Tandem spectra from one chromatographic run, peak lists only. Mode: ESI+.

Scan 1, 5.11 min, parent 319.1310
Major, > 10 %: 301.1185, 319.1304
Minor, ≤ 10 %: 91.0530, 107.0879, 115.0533, 120.1078, 122.0516, 130.0624, 182.0859, 265.0942, 266.1252, 282.0780, 283.1003, 299.1119, 300.1152, 302.1300, 303.1189, 317.1449

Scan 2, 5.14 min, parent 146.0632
Major, > 10 %: 89.0352, 91.0472, 104.0490, 113.0320, 117.0561, 118.0704, 146.0629
Minor, ≤ 10 %: 90.0411, 97.9962, 100.0174, 103.0560, 103.9788, 105.0563, 112.0387, 114.9769, 126.0401, 128.0620, 129.0567

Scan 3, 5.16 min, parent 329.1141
Major, > 10 %: 98.9805, 108.0655, 109.0864, 110.0724, 123.0782, 133.0841, 136.0694, 262.0636, 269.1547, 273.1815, 281.1524, 283.1338, 306.0439, 311.1682, 312.1205, 313.1843, 314.1881, 327.1588

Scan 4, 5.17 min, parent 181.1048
Major, > 10 %: 91.0524, 93.0737, 95.9808, 97.9648, 103.0526, 104.0631, 121.0644, 122.0704
Minor, ≤ 10 %: 92.0469, 94.0693, 95.0643, 102.0792, 105.0737, 108.0691, 133.0698, 151.1030, 158.9812, 181.1072

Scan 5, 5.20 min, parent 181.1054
Major, > 10 %: 91.0479, 94.0588, 102.0396, 103.0520, 104.0523, 121.0671, 122.0721
Minor, ≤ 10 %: 93.0683, 95.0417, 97.9671, 105.0402, 107.0744, 108.0793, 109.0931, 110.0728, 133.0669, 138.1071, 163.0960

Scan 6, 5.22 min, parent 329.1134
Major, > 10 %: 110.0698, 123.0764, 313.1176, 329.1160
Minor, ≤ 10 %: 108.0430, 118.0667, 133.0814, 136.0613, 253.1553, 260.0548, 270.0251, 281.1024, 283.1089, 309.1553, 310.1306, 312.1265, 313.1901, 327.1699

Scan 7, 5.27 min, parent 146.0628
Major, > 10 %: 59.0256, 91.0495, 92.0556, 99.9962, 104.0455, 113.0353, 116.0461, 117.0637, 118.0653, 146.0599
Minor, ≤ 10 %: 84.9981, 89.0325, 90.9892, 99.0217, 102.9998, 112.0218, 129.0340, 144.0676

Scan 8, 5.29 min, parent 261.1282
Major, > 10 %: 91.0501, 92.0579, 103.0535, 107.0478, 120.0788, 130.0686, 259.1066, 261.1252
Minor, ≤ 10 %: 95.0597, 96.0814, 101.0658, 104.0431, 108.0560, 115.0462, 119.0587, 121.0744, 146.0843, 245.1005

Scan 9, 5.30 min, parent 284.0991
Major, > 10 %: 103.0560, 109.0618, 113.0311, 130.0702, 133.0858, 158.0705, 159.0725, 265.1053, 266.0645, 267.0878, 268.1190
Minor, ≤ 10 %: 105.0605, 123.0977, 127.0475, 129.8278, 148.0567, 258.1410, 266.1744

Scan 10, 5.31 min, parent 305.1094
Major, > 10 %: 277.1173, 305.1095
Minor, ≤ 10 %: 97.0090, 107.0605, 110.0795, 111.0282, 121.0306, 122.0684, 123.0050, 123.0884, 126.0487, 235.1518, 259.0959, 261.1192, 278.1166, 279.1174, 287.1109, 298.9397

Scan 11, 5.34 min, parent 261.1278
Major, > 10 %: 91.0517, 107.0507, 261.1253
Minor, ≤ 10 %: 98.0580, 103.0572, 108.0533, 113.0789, 119.0504, 120.0809, 123.0742, 130.0670, 136.0789, 197.1299, 259.1157

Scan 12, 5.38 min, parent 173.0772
Major, > 10 %: 91.0541, 94.0752, 97.0428, 98.0929, 102.0393, 103.0530, 104.0528, 105.0620, 112.0539, 116.0924, 119.0670, 122.0318, 129.0642, 130.0638, 133.0552, 146.0494
Minor, ≤ 10 %: 104.9896, 128.0187

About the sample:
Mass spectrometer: micrOTOF-Q II
Preparation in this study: Cultivation in A1 liquid medium, ethyl acetate extraction, LC-MS on micrOTOF-Q II.
Medium: A1 liquid medium
Run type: medium control
Extract: ethyl acetate
Material: culture extract
Study: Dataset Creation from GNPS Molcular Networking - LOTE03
